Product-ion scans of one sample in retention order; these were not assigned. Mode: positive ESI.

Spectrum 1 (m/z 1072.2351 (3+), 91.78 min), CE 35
1988.6725  281 / 1987.8291  348 / 1841.7025  751 / 1762.6079  215 /
1258.4840  190 / 1257.5128  278 / 690.6462  1000 / 653.5312  202 /
581.5455  296 / 525.9827  169 / 426.2333  206 / 334.8592  431 /
315.7334  311 / 315.7102  227

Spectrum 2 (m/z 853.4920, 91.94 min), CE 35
850.0175  664 / 849.3701  427 / 785.1998  271 / 690.6064  488 /
526.1748  633 / 501.1259  260 / 451.4561  249 / 442.0093  1000 /
403.3749  250 / 334.8683  351 / 334.8507  472 / 315.7225  424 /
298.0244  277 / 275.6931  295

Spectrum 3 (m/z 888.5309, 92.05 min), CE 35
849.9969  485 / 831.6015  252 / 690.6351  1000 / 690.5374  258 /
690.4199  237 / 649.7693  244 / 552.4793  310 / 502.2804  417 /
442.0182  534 / 438.5178  358 / 408.4330  226 / 307.2074  218 /
269.8804  269 / 249.0323  245

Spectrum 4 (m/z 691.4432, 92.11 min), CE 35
649.8334  239 / 629.1246  230 / 626.8047  356 / 607.0349  217 /
551.4460  230 / 529.3884  1000 / 529.2618  247 / 441.9968  499 /
424.9993  665 / 359.8725  236 / 349.3735  243 / 334.8545  449 /
282.8040  241 / 212.2434  221

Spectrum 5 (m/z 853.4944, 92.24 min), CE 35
844.0844  569 / 827.6942  456 / 714.1497  604 / 687.1566  495 /
687.0209  382 / 684.4991  411 / 678.2689  404 / 565.4670  565 /
559.5515  439 / 480.6759  417 / 442.0128  930 / 369.3757  365 /
334.8605  1000 / 262.2220  503

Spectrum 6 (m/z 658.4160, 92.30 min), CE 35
526.2800  447 / 526.1198  696 / 502.2704  777 / 480.4255  992 /
464.1256  705 / 461.3263  1000 / 442.0293  592 / 441.9930  893 /
435.9306  491 / 334.8673  468 / 334.8491  741 / 315.7143  694 /
203.2577  632 / 187.9700  621

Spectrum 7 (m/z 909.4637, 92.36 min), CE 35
849.9799  599 / 690.6218  1000 / 578.7454  443 / 518.8018  262 /
518.4819  236 / 505.9056  215 / 505.6569  234 / 502.2775  627 /
441.9987  806 / 425.0037  402 / 379.9162  229 / 375.9279  214 /
315.7156  537 / 264.7753  318

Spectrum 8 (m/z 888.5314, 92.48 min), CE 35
849.9787  1000 / 839.7858  430 / 690.8330  403 / 690.6175  901 /
679.7284  537 / 552.3522  295 / 444.9222  292 / 444.5029  422 /
441.9957  920 / 433.8441  261 / 433.7366  286 / 424.9964  728 /
334.8471  869 / 306.2710  282

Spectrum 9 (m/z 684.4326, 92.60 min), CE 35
679.0242  279 / 678.5562  326 / 640.6810  285 / 627.9683  258 /
609.2345  285 / 596.1054  372 / 595.5738  323 / 595.3259  262 /
587.9301  321 / 587.8311  257 / 525.9740  268 / 459.8182  299 /
442.0125  1000 / 322.9886  374

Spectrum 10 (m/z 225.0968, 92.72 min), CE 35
207.1371  175 / 207.1017  427 / 193.9414  230 / 183.9617  1000 /
183.9177  162 / 183.1173  351 / 183.1017  166 / 164.1143  300 /
139.1594  175 / 115.0866  196 / 88.1208  152 / 87.8708  162 /
74.0982  195 / 63.8890  157

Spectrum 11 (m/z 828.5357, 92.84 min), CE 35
796.5168  810 / 736.9404  232 / 690.6337  1000 / 657.0427  204 /
656.2757  283 / 628.8735  228 / 628.7512  208 / 593.0782  212 /
540.7991  339 / 430.9036  299 / 381.0000  277 / 334.8565  514 /
334.2359  210 / 323.7999  239

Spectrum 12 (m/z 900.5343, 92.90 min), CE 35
849.9979  468 / 849.4992  311 / 817.3928  296 / 789.2674  531 /
690.6331  682 / 572.5863  324 / 478.5320  349 / 442.0096  1000 /
430.4284  360 / 361.9139  326 / 349.1340  391 / 263.1020  531 /
249.7278  307 / 249.7177  296

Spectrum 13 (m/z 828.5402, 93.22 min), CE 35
797.5120  855 / 792.1948  295 / 707.7115  275 / 611.6133  289 /
542.9186  283 / 526.3539  265 / 506.3140  475 / 502.2764  777 /
442.0039  1000 / 424.9994  398 / 404.4034  270 / 381.0413  586 /
372.2643  385 / 251.1403  310

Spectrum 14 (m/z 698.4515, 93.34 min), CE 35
685.3226  354 / 685.2490  455 / 685.1559  372 / 607.6036  418 /
601.9256  351 / 581.9660  442 / 581.7699  429 / 552.5358  757 /
552.4792  633 / 526.2258  776 / 480.4640  1000 / 442.0255  845 /
269.7137  492 / 236.9537  365

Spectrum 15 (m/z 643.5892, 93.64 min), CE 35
605.8799  675 / 544.4716  596 / 540.8630  571 / 540.6714  539 /
526.6276  577 / 526.5811  537 / 502.2798  607 / 502.2282  568 /
480.4041  555 / 442.0329  1000 / 442.0022  561 / 321.1422  530 /
259.1188  595 / 259.0893  575

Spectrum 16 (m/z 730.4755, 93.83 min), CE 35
690.6430  371 / 677.4312  418 / 606.1232  102 / 603.1611  141 /
580.2487  101 / 533.3846  1000 / 501.3586  307 / 460.9248  103 /
442.0042  181 / 437.0653  104 / 429.0960  139 / 369.2879  144 /
239.7965  104 / 221.9083  110

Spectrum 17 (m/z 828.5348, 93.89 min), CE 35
796.5157  1000 / 737.7619  407 / 690.4852  435 / 649.5982  350 /
589.2873  344 / 588.9221  468 / 502.2896  697 / 487.9786  363 /
480.5437  345 / 480.5121  340 / 442.0131  995 / 403.8922  339 /
315.7268  788 / 293.0965  340

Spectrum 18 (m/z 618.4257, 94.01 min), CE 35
615.1586  741 / 613.5848  345 / 593.1418  382 / 542.5426  400 /
502.2863  824 / 442.0223  1000 / 416.3022  349 / 337.7254  413 /
334.8617  996 / 304.9961  379 / 294.1504  438 / 294.1067  379 /
248.2431  474 / 219.8603  385

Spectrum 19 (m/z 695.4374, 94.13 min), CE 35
690.6329  1000 / 681.5359  294 / 681.2147  223 / 675.1035  212 /
650.2940  288 / 649.7997  227 / 633.6320  195 / 610.3258  203 /
581.6007  293 / 502.2847  474 / 409.3104  215 / 334.8553  405 /
320.9618  286 / 251.1461  339

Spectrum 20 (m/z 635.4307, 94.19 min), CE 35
623.3958  310 / 612.2961  260 / 612.1326  254 / 610.5626  287 /
533.5432  356 / 502.5758  246 / 502.3011  682 / 457.4258  336 /
457.1872  258 / 442.0215  1000 / 441.9047  277 / 300.8400  244 /
300.8211  274 / 285.9243  256

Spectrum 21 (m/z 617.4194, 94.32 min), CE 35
599.4106  1000 / 573.8737  229 / 442.0119  383 / 441.8334  104 /
431.2922  381 / 409.0515  112 / 408.8381  123 / 408.7894  155 /
394.6546  102 / 336.3666  118 / 307.1846  107 / 251.1466  201 /
225.8138  205 / 167.0612  108

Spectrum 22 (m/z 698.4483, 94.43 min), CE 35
690.6299  293 / 656.5823  99 / 645.4037  347 / 581.6781  101 /
552.3977  104 / 552.1018  106 / 501.3589  1000 / 442.1154  97 /
442.0048  448 / 438.2782  105 / 431.6997  109 / 334.8540  260 /
315.7174  191 / 206.9530  124

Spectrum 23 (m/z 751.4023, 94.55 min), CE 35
690.6079  1000 / 581.4437  446 / 527.9766  385 / 526.3604  491 /
526.1022  477 / 525.2578  497 / 456.3000  402 / 456.1343  403 /
419.0924  406 / 386.1468  404 / 232.0442  405 / 221.8908  598 /
213.1581  390 / 210.8044  430

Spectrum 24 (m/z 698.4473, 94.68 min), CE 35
646.4054  396 / 645.4025  93 / 584.9976  44 / 584.8885  50 /
528.7745  49 / 502.3618  1000 / 502.2860  86 / 501.3584  398 /
418.4862  51 / 418.3490  58 / 312.6913  47 / 224.1958  64 /
217.8092  44 / 204.9136  69

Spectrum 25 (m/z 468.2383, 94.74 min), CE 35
442.7066  424 / 442.0033  1000 / 441.9395  509 / 441.8225  433 /
411.8988  600 / 409.2567  644 / 334.8665  930 / 326.9756  434 /
326.9081  480 / 253.2730  495 / 176.8487  442 / 162.1732  423 /
160.9052  626 / 120.8393  451

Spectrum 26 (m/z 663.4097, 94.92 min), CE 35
645.4036  627 / 639.0378  135 / 638.7297  137 / 627.3828  348 /
618.0321  218 / 595.9343  136 / 568.2102  124 / 552.8230  157 /
519.3634  350 / 501.3587  1000 / 323.6829  124 / 276.2556  159 /
225.8159  129 / 182.0765  122

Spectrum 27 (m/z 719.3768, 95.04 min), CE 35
695.9857  82 / 690.6562  169 / 649.6927  52 / 613.9603  85 /
507.2359  1000 / 469.1799  179 / 442.0286  175 / 429.7585  73 /
411.8849  79 / 411.7236  53 / 409.3024  57 / 285.9626  53 /
231.7433  74 / 226.9035  55

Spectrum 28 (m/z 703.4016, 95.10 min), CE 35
491.2622  1000 / 453.2104  170

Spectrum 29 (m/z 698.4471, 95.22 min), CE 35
691.0067  279 / 690.6541  495 / 552.2305  241 / 442.0241  1000 /
435.2559  254 / 334.8637  482 / 325.6791  328 / 315.7324  616 /
310.7028  537 / 290.9878  295 / 264.7555  432 / 228.8159  489 /
199.9849  269 / 199.9368  241

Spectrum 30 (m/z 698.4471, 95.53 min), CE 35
690.6311  51 / 664.4153  132 / 646.4058  490 / 645.4042  127 /
502.3617  1000 / 501.3583  309 / 442.0107  49 / 334.8578  29 /
315.7189  24

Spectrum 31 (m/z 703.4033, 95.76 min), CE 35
669.9479  49 / 650.2709  59 / 512.1835  60 / 502.2767  138 /
493.7874  48 / 492.2657  1000 / 492.0207  49 / 454.2148  221 /
453.2103  630 / 442.0055  227 / 418.7569  64 / 401.8676  50 /
381.0389  143 / 200.9661  51

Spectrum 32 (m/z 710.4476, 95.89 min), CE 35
690.6032  746 / 497.5911  319 / 497.4210  291 / 480.5610  321 /
480.5058  359 / 473.9607  313 / 441.9966  1000 / 441.9280  360 /
327.8546  290 / 327.7927  319 / 315.7134  676 / 195.9950  303 /
193.1176  315 / 193.0947  293

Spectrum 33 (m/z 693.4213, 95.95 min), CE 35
690.4050  299 / 649.7391  421 / 649.5665  428 / 569.2659  375 /
552.1180  325 / 537.7965  282 / 526.3365  317 / 526.2075  652 /
381.0361  1000 / 356.3892  333 / 342.8676  303 / 334.8482  641 /
334.7552  290 / 291.0132  387

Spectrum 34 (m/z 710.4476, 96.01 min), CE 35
690.6063  1000 / 548.4865  189 / 525.8708  261 / 496.9662  226 /
480.2334  183 / 438.5054  225 / 438.3595  215 / 425.0009  435 /
387.0628  219 / 381.0311  478 / 358.9361  287 / 334.8509  374 /
215.7489  217 / 200.0844  253

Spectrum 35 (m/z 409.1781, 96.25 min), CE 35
405.1203  464 / 381.0370  1000 / 381.0075  373 / 375.3405  370 /
346.3208  438 / 346.2658  351 / 334.8498  700 / 241.8033  371 /
209.7813  377 / 163.8168  365 / 132.8794  429 / 115.8686  383 /
100.0623  382 / 100.0580  468

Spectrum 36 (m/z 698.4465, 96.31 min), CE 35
649.7839  114 / 649.4099  94 / 645.3976  258 / 613.5581  89 /
502.2778  96 / 501.3583  1000 / 480.4347  231 / 460.4072  135 /
451.5242  93 / 441.9876  308 / 424.9926  185 / 406.8663  137 /
366.7152  96 / 319.2222  112

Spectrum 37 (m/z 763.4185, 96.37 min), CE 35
690.6171  1000 / 674.3185  262 / 673.8683  242 / 569.4031  271 /
498.7429  258 / 454.8368  248 / 454.6797  290 / 441.9982  430 /
377.7673  296 / 334.8473  520 / 283.3121  250 / 268.0316  229 /
251.1366  237 / 245.7502  241

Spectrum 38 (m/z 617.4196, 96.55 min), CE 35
599.4078  1000 / 567.9121  207 / 567.5286  173 / 562.7565  259 /
516.2546  317 / 431.2917  395 / 381.0238  583 / 356.4402  173 /
334.8461  422 / 290.7447  225 / 209.0606  184 / 192.8346  270 /
191.2042  204 / 174.0325  210

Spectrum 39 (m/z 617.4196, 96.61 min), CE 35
517.5684  279 / 493.4509  182 / 493.2733  239 / 442.0085  1000 /
382.9749  372 / 381.0431  727 / 334.8562  415 / 315.7224  377 /
264.2863  162 / 207.0971  197 / 207.0582  171 / 173.0516  169

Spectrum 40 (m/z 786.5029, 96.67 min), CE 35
696.7766  204 / 690.6335  1000 / 673.0455  338 / 649.7236  208 /
642.2733  215 / 523.6478  206 / 517.8016  202 / 489.3571  424 /
442.0078  763 / 425.0085  467 / 283.8884  214 / 283.8759  222 /
266.0208  202 / 259.9263  228

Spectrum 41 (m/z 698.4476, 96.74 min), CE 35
690.6252  1000 / 614.1092  286 / 613.5704  273 / 591.5479  303 /
591.1928  289 / 581.6922  268 / 526.9890  282 / 477.0375  342 /
452.7260  255 / 442.0057  735 / 425.0118  537 / 334.8561  667 /
259.9202  240 / 221.0055  425

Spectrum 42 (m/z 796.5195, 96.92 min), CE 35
746.1378  295 / 736.5046  431 / 690.6307  1000 / 626.5009  296 /
581.5657  829 / 526.1769  697 / 502.2838  876 / 480.4248  523 /
442.0180  542 / 434.0112  441 / 420.2843  308 / 381.0403  764 /
294.8148  419 / 283.2043  299

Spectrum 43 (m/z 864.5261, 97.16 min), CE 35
843.8951  211 / 789.2797  471 / 717.7173  219 / 690.6256  1000 /
634.7520  240 / 634.6423  246 / 598.6604  315 / 560.7298  228 /
494.4601  229 / 425.0112  367 / 356.3701  205 / 334.8564  376 /
299.1613  387 / 244.0895  203

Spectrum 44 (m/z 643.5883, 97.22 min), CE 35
621.3420  367 / 621.2429  464 / 606.7563  336 / 606.4606  434 /
525.5779  373 / 502.2766  772 / 502.2302  620 / 480.4087  998 /
480.2338  320 / 441.9823  1000 / 405.2796  442 / 398.7106  367 /
304.7260  310 / 198.0264  355

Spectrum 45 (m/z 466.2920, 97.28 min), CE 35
427.4886  284 / 427.2850  286 / 388.7852  249 / 381.0380  712 /
351.2785  277 / 334.8508  1000 / 333.7225  301 / 308.9727  265 /
306.9480  492 / 292.7250  420 / 281.6899  254 / 244.1123  267 /
244.0679  257 / 120.1166  253

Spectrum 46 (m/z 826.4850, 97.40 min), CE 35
748.0203  55 / 690.6256  192 / 629.3575  1000 / 609.9736  56 /
587.3079  142 / 502.2764  145 / 484.4310  48 / 442.0037  130 /
424.6685  50 / 406.3298  48 / 341.3832  50 / 279.1274  81 /
276.0354  69 / 240.2239  84

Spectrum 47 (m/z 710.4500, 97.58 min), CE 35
625.4753  528 / 624.2295  428 / 614.1748  383 / 613.5261  415 /
525.9520  405 / 502.2661  700 / 497.9362  600 / 480.7111  413 /
446.7712  566 / 441.9937  1000 / 381.0312  768 / 236.9874  525 /
200.0970  375 / 200.0843  546

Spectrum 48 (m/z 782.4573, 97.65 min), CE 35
690.6253  40 / 585.3315  1000 / 334.8561  32 / 323.1523  27 /
279.1259  124 / 235.0999  157

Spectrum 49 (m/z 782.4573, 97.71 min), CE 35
725.1262  152 / 586.3337  1000 / 585.3350  590 / 573.5828  124 /
495.2275  146 / 495.1872  139 / 433.2170  142 / 404.7468  216 /
381.0442  228 / 298.3718  157 / 259.8578  128 / 244.8041  144 /
228.7694  125 / 216.1655  176

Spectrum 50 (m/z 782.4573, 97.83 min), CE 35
713.5258  188 / 690.6465  288 / 604.1962  240 / 587.3298  502 /
586.3369  1000 / 585.3318  643 / 520.0559  195 / 514.4153  183 /
502.2811  386 / 486.9911  251 / 381.0464  302 / 334.8567  378 /
263.1052  225 / 242.1134  216

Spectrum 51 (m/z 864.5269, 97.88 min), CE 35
850.0018  954 / 841.7593  302 / 690.6262  1000 / 608.4476  241 /
608.2211  238 / 607.8927  239 / 585.5292  450 / 460.4240  473 /
405.6852  253 / 381.0423  763 / 336.8699  242 / 334.8562  733 /
333.7908  333 / 275.9274  268

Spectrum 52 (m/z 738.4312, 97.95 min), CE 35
690.6237  1000 / 688.9247  323 / 681.6059  277 / 681.0640  281 /
632.9966  325 / 605.8698  457 / 502.2766  571 / 472.3672  308 /
422.8394  447 / 381.0384  734 / 351.0446  255 / 240.2222  444 /
228.7345  307 / 227.1818  355

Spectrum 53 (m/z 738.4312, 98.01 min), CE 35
543.3078  105 / 542.3076  390 / 541.3044  1000 / 500.2594  40 /
499.2574  117 / 367.1783  65 / 323.1522  59 / 309.1375  34 /
279.1259  127 / 265.1106  27 / 235.0996  243 / 221.0844  32

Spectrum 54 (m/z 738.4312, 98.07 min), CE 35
636.5615  114 / 634.9648  102 / 616.0723  124 / 543.3075  729 /
542.3079  1000 / 541.8056  83 / 541.3055  936 / 499.2599  101 /
345.0286  105 / 334.8618  150 / 279.1257  135 / 240.7898  82 /
235.0995  275 / 208.9089  80

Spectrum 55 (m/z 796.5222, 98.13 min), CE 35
780.2432  373 / 713.2637  401 / 690.6180  1000 / 607.5842  295 /
607.5281  317 / 552.4906  429 / 541.1677  272 / 526.1214  288 /
383.7310  260 / 376.1312  330 / 315.7118  469 / 293.0285  372 /
280.2680  283 / 267.7823  273

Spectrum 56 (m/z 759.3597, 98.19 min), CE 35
736.9725  161 / 690.6116  1000 / 671.2174  226 / 470.8587  161 /
437.3644  232 / 435.7046  165 / 348.3556  230 / 340.3044  192 /
334.8483  549 / 292.3088  242 / 276.2522  314 / 232.8002  176 /
219.7502  159 / 215.8438  244

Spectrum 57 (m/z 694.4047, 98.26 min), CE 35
691.6353  212 / 690.6151  1000 / 651.5029  221 / 651.1928  216 /
552.1266  213 / 493.5449  267 / 448.9781  257 / 412.9864  225 /
315.7137  558 / 310.6656  293 / 310.1255  208 / 261.8586  224 /
210.2242  217 / 195.2039  265

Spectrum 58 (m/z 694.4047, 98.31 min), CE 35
659.3715  23 / 499.2809  100 / 498.2810  374 / 497.2779  1000 /
456.2342  30 / 455.2317  93 / 367.1787  42 / 323.1525  88 /
309.1370  54 / 279.1260  149 / 265.1108  33 / 236.1044  25 /
235.0997  323 / 221.0845  57

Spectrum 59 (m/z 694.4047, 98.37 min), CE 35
690.6198  383 / 683.2379  91 / 543.9307  99 / 499.2810  924 /
498.2796  683 / 497.2790  1000 / 497.2065  101 / 495.0753  144 /
334.6796  88 / 331.3131  90 / 315.7146  197 / 269.7672  124 /
235.1003  347 / 210.9831  97

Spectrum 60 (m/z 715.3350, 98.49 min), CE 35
664.1292  453 / 644.0309  465 / 643.8926  432 / 636.0048  830 /
635.9016  374 / 603.6979  416 / 519.2916  813 / 502.2850  1000 /
456.9895  660 / 432.1708  493 / 381.0582  701 / 315.7275  866 /
312.3301  501 / 221.8611  419

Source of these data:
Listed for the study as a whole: Petroselinum crispum, blank sample
Instrument: LTQ-FT (Thermo Fisher Scientific)
Run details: cultivar: Paramount; tissue: shoot; treatment: greenhouse grown
Project: LC-MS analysis of parsley
